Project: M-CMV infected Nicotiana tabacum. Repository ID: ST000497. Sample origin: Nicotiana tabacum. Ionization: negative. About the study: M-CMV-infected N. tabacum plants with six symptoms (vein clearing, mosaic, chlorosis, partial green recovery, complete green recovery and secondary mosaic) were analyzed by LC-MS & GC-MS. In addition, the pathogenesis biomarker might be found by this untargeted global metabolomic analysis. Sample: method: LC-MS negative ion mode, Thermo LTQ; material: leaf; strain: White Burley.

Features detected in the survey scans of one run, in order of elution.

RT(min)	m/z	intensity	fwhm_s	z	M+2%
1.11	780.2	7.8e2	2	-	-
1.12	989.1	1.3e3	4	1	-
1.13	310.4	4.9e2	7	-	-
1.14	244.5	9.4e2	5	-	-
1.15	605.1	8.5e2	5	-	-
1.16	245.0	1.2e3	3	-	-
1.16	330.1	8.7e2	7	-	-
1.16	460.2	5.5e2	11	-	-
1.17	405.1	3.1e3	2	1	9
1.17	279.0	2.3e3	5	-	-
1.17	100.1	2.2e3	41	-	-
1.17	188.1	2.0e3	6	-	-
1.17	313.0	1.9e3	3	-	-
1.17	267.2	1.9e3	1	-	-
1.17	365.2	1.9e3	3	1	22
1.17	216.1	1.5e3	2	-	-
1.17	404.1	1.0e3	2	-	-
1.17	373.2	7.6e2	3	-	-
1.17	156.1	7.3e2	3	-	-
1.17	346.1	6.6e2	2	-	-
1.17	203.1	3.8e3	2	1	-
1.17	173.1	1.9e3	2	-	-
1.17	259.1	1.7e3	2	-	-
1.17	514.1	1.4e3	1	-	-
1.17	437.1	1.4e3	2	1	11
1.17	317.2	1.2e3	2	-	-
1.17	358.1	1.1e3	3	-	-
1.17	316.1	1.1e3	4	-	-
1.17	445.2	9.6e2	3	1	-
1.17	303.1	9.6e2	2	-	-
1.17	365.1	7.9e2	2	-	-
1.17	331.0	7.4e2	2	-	-
1.17	300.9	5.5e2	4	-	-
1.17	357.1	5.0e2	4	-	-
1.18	281.0	1.8e3	2	-	-
1.18	301.9	1.5e3	4	-	-
1.18	279.9	9.5e2	5	-	-
1.18	192.2	8.7e2	5	-	-
1.18	295.1	8.4e2	4	-	-
1.18	235.1	7.8e2	8	-	-
1.18	260.2	7.1e2	3	-	-
1.18	272.1	6.1e2	2	-	-
1.19	196.1	5.6e2	8	-	-
1.20	320.0	5.0e2	4	-	-
1.21	225.9	1.8e3	3	-	-
1.21	285.7	1.2e3	3	1	-
1.23	296.4	7.0e2	7	-	-
1.24	311.5	6.6e2	7	-	-
1.25	278.6	1.8e3	11	-	-
1.25	409.2	6.8e2	3	1	23
1.25	341.9	5.4e2	8	-	-
1.25	288.1	5.3e2	4	-	-
1.26	111.2	1.9e3	11	-	-
1.26	282.2	8.5e2	3	-	-
1.26	341.3	7.8e2	6	-	-
1.26	380.2	5.4e2	2	-	-
1.27	259.1	1.3e3	4	-	-
1.27	433.1	9.2e2	2	1	-
1.27	216.1	6.1e2	4	-	-
1.28	300.2	5.0e2	8	-	-
1.28	297.1	3.7e3	3	1	-
1.28	173.1	2.2e3	3	-	-
1.28	459.0	1.9e3	2	1	-
1.28	108.1	1.0e3	6	-	-
1.29	217.0	2.1e3	3	-	-
1.29	610.2	1.1e3	3	-	-
1.29	160.2	1.0e3	15	-	-
1.29	503.2	5.5e2	4	-	-
1.30	208.0	1.4e3	3	-	-
1.30	323.2	5.7e2	3	-	-
1.30	272.0	4.9e2	3	-	-
1.31	86.3	1.4e3	9	-	-
1.31	278.2	1.0e3	2	-	-
1.32	170.1	2.0e3	6	-	-
1.32	462.4	5.5e2	3	-	-
1.33	285.1	2.2e3	2	-	-
1.33	361.2	2.0e3	2	1	17
1.33	353.1	7.8e2	3	-	-
1.33	247.1	7.4e2	3	-	-
1.33	500.2	2.1e3	2	-	-
1.33	142.1	1.7e3	3	-	-
1.33	611.2	5.6e2	3	-	-
1.34	311.1	9.4e2	2	-	-
1.34	373.2	7.7e2	7	-	-
1.34	332.1	4.8e2	4	-	-
1.35	470.2	7.3e2	2	-	-
1.35	292.3	6.0e2	5	-	-
1.35	685.4	5.7e2	2	-	-
1.35	385.2	5.2e2	2	-	-
1.36	345.1	2.6e3	1	1	-
1.36	234.2	1.2e3	2	-	-
1.36	565.6	5.5e2	2	-	-
1.36	286.2	5.5e2	4	-	-
1.36	405.1	5.2e2	3	-	-
1.37	488.0	2.8e3	2	1	-
1.37	743.3	2.1e3	2	-	-
1.37	525.0	1.9e3	1	-	-
1.37	327.0	1.9e3	2	-	-
1.37	399.2	1.7e3	2	-	-
1.37	299.1	1.2e3	2	-	-
1.37	509.1	1.0e3	1	1	-
1.37	360.2	8.8e2	2	-	-
1.37	337.2	6.5e2	2	-	-
1.37	597.3	6.3e2	2	-	-
1.37	303.1	5.1e2	3	-	-
1.38	415.2	2.1e3	3	1	-
1.38	605.1	6.6e2	3	-	-
1.38	250.9	2.7e3	2	-	-
1.38	205.1	1.9e3	3	-	-
1.38	309.0	1.5e3	2	-	-
1.38	265.1	9.1e2	3	-	-
1.38	374.2	8.3e2	4	-	-
1.38	366.2	7.3e2	2	-	-
1.38	513.3	7.0e2	2	-	-
1.38	266.3	6.4e2	2	-	-
1.38	395.1	6.1e2	3	-	-
1.38	523.0	6.1e2	4	-	-
1.38	629.6	5.4e2	2	1	-
1.39	319.2	2.1e3	2	-	-
1.39	267.1	1.6e3	2	-	-
1.39	217.2	1.2e3	3	-	-
1.39	419.2	1.2e3	2	1	-
1.39	195.0	1.2e3	16	-	-
1.39	323.2	1.1e3	5	-	-
1.39	320.2	1.1e3	2	-	-
1.39	423.2	1.0e3	2	-	-
1.39	321.3	8.9e2	2	-	-
1.39	439.3	8.7e2	2	-	-
1.39	309.3	6.3e2	5	-	-
1.39	324.3	5.4e2	6	-	-
1.40	294.5	1.6e3	3	-	-
1.40	176.0	1.3e3	4	-	-
1.40	381.2	5.7e2	3	-	-
1.40	365.3	4.8e2	5	-	-
1.41	190.3	9.4e2	4	-	-
1.41	160.1	7.4e2	5	-	-
1.41	727.2	7.2e2	2	1	-
1.42	355.1	3.0e3	2	1	-
1.42	192.2	2.0e3	7	-	-
1.42	437.0	1.9e3	1	-	-
1.42	156.3	9.1e2	7	-	-
1.42	388.4	7.2e2	4	-	-
1.42	514.3	5.4e2	4	-	-
1.43	236.3	1.9e3	5	-	-
1.43	302.1	1.2e3	2	-	-
1.43	253.5	9.8e2	2	-	-
1.43	240.0	5.5e2	2	-	-
1.43	258.2	5.0e2	8	-	-
1.44	421.2	3.8e3	2	1	-
1.44	210.1	1.5e3	2	-	-
1.44	649.3	1.3e3	1	-	-
1.44	300.1	7.2e2	2	-	-
1.44	140.0	5.2e2	18	-	-
1.45	278.6	1.3e3	6	-	-
1.45	293.1	1.3e3	5	-	-
1.45	382.1	5.3e2	2	-	-
1.45	346.2	1.6e3	2	-	-
1.45	869.1	8.0e2	2	1	-
1.45	459.9	7.8e2	2	-	-
1.45	343.1	7.4e2	5	-	-
1.45	271.2	7.0e2	4	-	-
1.45	665.1	6.6e2	3	-	-
1.46	445.2	2.1e3	2	1	-
1.46	433.1	1.2e3	2	1	20
1.46	477.2	7.8e2	2	1	17
1.46	444.3	6.7e2	8	-	-
1.47	250.1	3.8e3	3	-	-
1.47	206.2	1.9e3	2	-	-
1.47	277.2	7.8e2	6	-	-
1.48	325.1	3.0e3	2	1	-
1.48	301.1	2.7e3	2	-	-
1.48	305.1	8.9e2	4	-	-
1.48	352.2	7.5e2	4	-	-
1.49	352.9	4.0e3	2	1	-
1.49	154.0	1.1e3	3	-	-
1.49	313.2	5.4e2	3	-	-
1.50	279.1	3.0e3	3	-	-
1.50	500.2	9.0e2	3	-	-
1.50	236.0	8.5e2	8	-	-
1.50	373.2	7.6e2	6	1	-
1.50	548.2	6.8e2	2	-	-
1.50	286.1	5.9e2	3	-	-
1.51	285.2	1.5e3	3	-	-
1.51	335.1	1.2e3	3	-	-
1.51	403.5	4.9e2	10	-	-
1.51	222.1	1.8e3	5	-	-
1.51	257.1	1.8e3	4	-	-
1.51	239.0	1.4e3	3	-	-
1.51	601.4	7.1e2	2	1	-
1.52	192.8	4.2e3	56	-	-
1.53	267.0	1.3e3	2	-	-
1.53	367.2	1.1e3	3	-	-
1.54	244.2	2.0e3	3	-	-
1.54	360.2	1.4e3	2	-	-
1.54	501.3	1.0e3	3	-	-
1.54	330.2	8.1e2	5	-	-
1.54	347.1	5.2e2	3	-	-
1.55	343.2	1.1e3	2	1	-
1.55	278.5	8.0e2	7	-	-
1.55	924.2	7.8e2	4	-	-
1.55	274.1	6.4e2	5	-	-
1.56	359.2	1.4e3	3	-	-
1.56	382.2	1.3e3	2	-	-
1.56	499.2	6.1e2	2	-	-
1.56	383.2	5.8e2	2	-	-
1.56	727.2	1.6e3	2	1	-
1.56	338.1	6.0e2	4	-	-
1.56	447.1	5.0e2	3	-	-
1.57	430.9	2.3e3	3	1	-
1.57	419.2	1.0e3	1	-	-
1.57	423.3	6.4e2	5	-	-
1.57	371.1	6.3e2	2	-	-
1.58	827.2	8.6e2	3	-	-
1.58	691.2	7.7e2	2	-	-
1.58	746.9	5.3e2	2	-	-
1.59	250.9	2.9e3	3	1	-
1.59	196.2	1.2e3	3	-	-
1.59	335.0	9.7e2	2	-	-
1.59	328.1	8.7e2	2	-	-
1.59	433.2	8.3e2	3	-	-
1.59	971.6	8.2e2	1	-	-
1.59	634.6	6.4e2	4	-	-
1.59	594.7	6.3e2	4	-	-
1.59	319.6	5.2e2	7	-	-
1.59	454.0	5.2e2	3	-	-
1.59	337.1	5.1e2	3	-	-
1.60	362.1	3.4e3	1	1	-
1.60	170.0	3.4e3	2	-	-
1.60	269.1	1.9e3	3	-	-
1.60	382.9	1.5e3	2	-	-
1.60	398.1	9.2e2	3	-	-
1.60	416.7	7.1e2	4	-	-
1.60	268.1	7.0e2	3	-	-
1.60	339.2	6.8e2	2	-	-
1.60	490.3	6.2e2	5	-	-
1.60	321.3	5.6e2	4	-	-
1.60	489.4	5.1e2	3	-	-
1.61	172.1	1.6e3	2	-	-
1.61	222.1	1.6e3	3	-	-
1.61	332.1	1.2e3	3	-	-
1.61	270.2	7.3e2	3	-	-
1.61	437.1	5.4e2	2	-	-
1.61	490.1	5.2e2	4	-	-
1.61	514.6	5.1e2	3	-	-
1.61	175.1	1.8e3	2	-	-
1.61	421.0	8.2e2	2	-	-
1.61	377.1	7.5e2	1	-	-
1.62	373.0	3.0e3	2	1	-
1.62	329.1	1.1e3	3	-	-
1.62	431.3	8.5e2	2	1	-
1.62	549.1	7.1e2	2	-	-
1.62	290.2	5.2e2	2	-	-
1.63	187.1	3.6e3	4	-	-
1.63	380.3	1.0e3	2	-	-
1.64	331.1	2.6e3	2	-	-
1.64	263.0	2.4e3	3	-	-
1.64	96.2	1.7e3	7	-	-
1.64	217.1	1.7e3	4	-	-
1.64	666.3	9.0e2	4	-	-
1.64	325.1	8.3e2	3	1	-
1.64	160.1	7.7e2	3	-	-
1.64	288.2	6.6e2	3	-	-
1.64	379.3	6.1e2	3	-	-
1.64	292.4	5.5e2	13	-	-
1.65	110.1	6.7e2	3	-	-
1.66	446.3	3.7e3	2	1	-
1.66	424.1	1.1e3	4	-	-
1.66	291.1	8.5e2	2	-	-
1.66	357.2	3.1e3	2	-	-
1.66	356.1	7.9e2	3	-	-
1.66	370.2	7.7e2	2	-	-
1.66	530.4	6.0e2	2	-	-
1.67	352.9	2.9e3	4	1	-
1.67	417.3	1.4e3	3	1	-
1.67	266.1	1.2e3	3	-	-
1.67	416.2	1.1e3	2	-	-
1.67	377.0	6.0e2	3	-	-
1.68	154.1	2.0e3	3	-	-
1.68	267.0	1.2e3	3	1	-
1.68	989.1	8.5e2	2	1	-
1.68	391.0	6.1e2	4	-	-
1.68	420.4	5.1e2	7	-	-
1.69	430.1	6.3e2	4	-	-
1.69	347.1	5.5e2	3	-	-
1.69	386.7	5.3e2	5	-	-
1.70	301.0	3.4e3	2	1	-
1.70	369.2	3.2e3	2	-	-
1.70	132.2	2.4e3	4	-	-
1.70	364.1	6.5e2	3	-	-
1.71	529.2	4.3e3	2	1	9
1.71	367.2	1.6e3	3	1	-
1.71	433.2	1.3e3	2	1	-
1.71	361.2	9.0e2	2	-	-
1.71	392.8	5.4e2	2	-	-
1.71	304.1	2.7e3	3	-	-
1.71	251.2	2.0e3	3	-	-
1.71	459.3	2.0e3	2	1	-
1.71	393.1	1.1e3	3	-	-
1.71	274.1	7.1e2	4	-	-
1.71	306.5	6.9e2	3	-	-
1.72	190.1	3.8e3	2	-	-
1.72	201.1	2.8e3	3	-	-
1.72	352.2	6.3e2	3	-	-
1.72	488.4	5.0e2	3	-	-
1.73	351.0	1.4e3	3	-	-
1.73	666.3	1.3e3	3	1	-
1.73	272.2	7.9e2	2	-	-
1.73	354.3	5.1e2	4	-	-
1.74	187.1	4.2e3	3	-	-
1.74	673.5	1.9e3	2	-	-
1.74	243.1	1.7e3	2	-	-
1.74	358.2	1.2e3	2	-	-
1.74	431.2	8.2e2	3	-	-
1.74	222.0	6.9e2	5	-	-
1.74	336.3	6.7e2	4	-	-
1.74	429.2	6.4e2	2	-	-
1.74	401.5	4.9e2	3	-	-
1.75	230.9	2.2e3	3	-	-
1.75	657.2	6.9e2	5	-	-
1.75	323.2	6.7e2	3	-	-
1.76	560.4	1.2e3	2	1	-
1.76	314.5	9.2e2	5	-	-
1.76	257.1	9.1e2	4	-	-
1.76	288.2	6.6e2	4	-	-
1.76	244.2	1.5e3	6	-	-
1.76	403.2	7.8e2	3	-	-
1.76	515.2	7.8e2	4	-	-
1.77	447.2	1.7e3	3	1	25
1.77	339.2	8.2e2	2	-	-
1.77	379.1	6.0e2	3	-	-
1.79	263.1	1.9e3	3	-	-
1.79	160.3	1.2e3	7	-	-
1.79	369.2	5.2e2	3	-	-
1.80	306.4	6.2e2	4	-	-
1.80	370.2	5.2e2	3	-	-
1.80	280.2	4.9e2	4	-	-
1.80	375.0	4.8e2	3	-	-
1.81	317.2	1.4e3	3	-	-
1.81	278.7	9.8e2	15	-	-
1.81	361.3	8.6e2	3	-	-
1.81	371.1	6.0e2	3	-	-
1.82	504.2	1.9e3	3	1	18
1.82	385.1	1.6e3	2	-	-
1.82	291.2	4.8e2	4	-	-
1.82	572.3	9.3e2	2	1	-
1.82	473.3	5.7e2	6	-	-
1.82	488.3	4.8e2	4	1	-
1.83	132.3	3.0e3	8	-	-
1.83	287.1	7.9e2	4	-	-
1.84	429.1	1.2e3	3	-	-
1.84	387.2	6.5e2	9	-	-
1.85	445.2	5.6e2	4	-	-
1.86	381.1	1.6e3	2	-	-
1.87	299.2	1.0e3	4	-	-
1.87	295.1	9.4e2	2	-	-
1.87	311.2	3.0e3	3	1	-
1.87	155.1	2.2e3	3	-	-
1.87	285.1	8.5e2	3	-	-
1.88	433.1	1.6e3	2	1	-
1.88	329.1	8.9e2	3	-	-
1.89	345.1	3.5e3	5	1	14
1.89	344.2	1.4e3	3	-	-
1.89	509.1	1.3e3	3	1	-
1.89	405.2	4.8e2	2	-	-
1.91	90.3	2.6e3	12	-	-
1.91	334.0	8.3e2	4	-	-
1.91	303.2	8.0e2	3	-	-
1.91	458.2	7.2e2	2	-	-
1.92	373.2	3.8e3	2	1	-
1.92	315.1	3.6e3	2	1	-
1.92	218.1	3.0e3	2	-	-
1.92	256.2	2.8e3	3	-	-
1.92	342.1	2.6e3	2	-	-
1.92	279.2	2.0e3	2	-	-
1.92	230.0	2.0e3	2	-	-
1.92	343.1	1.7e3	2	-	-
1.92	307.3	1.6e3	3	-	-
1.92	289.1	1.4e3	2	-	-
1.92	452.2	1.3e3	2	1	-
1.92	359.2	1.3e3	3	-	-
1.92	206.3	1.2e3	8	-	-
1.92	244.1	1.2e3	3	-	-
1.92	451.5	1.2e3	2	-	-
1.92	304.1	1.0e3	4	-	-
1.92	385.3	9.9e2	1	-	-
1.92	384.2	9.3e2	2	-	-
1.92	341.2	9.3e2	3	-	-
1.92	274.2	9.2e2	2	-	-
1.92	289.9	9.0e2	2	-	-
1.92	357.2	8.9e2	2	-	-
1.92	242.1	8.8e2	8	-	-
1.92	554.5	8.2e2	2	-	-
1.92	382.3	7.8e2	2	-	-
1.92	553.4	7.1e2	1	-	-
1.92	332.3	6.9e2	2	-	-
1.92	443.1	6.2e2	2	-	-
1.92	555.5	6.1e2	2	-	-
1.92	556.5	6.1e2	3	-	-
1.92	365.3	5.8e2	3	-	-
1.92	401.2	5.7e2	4	-	-
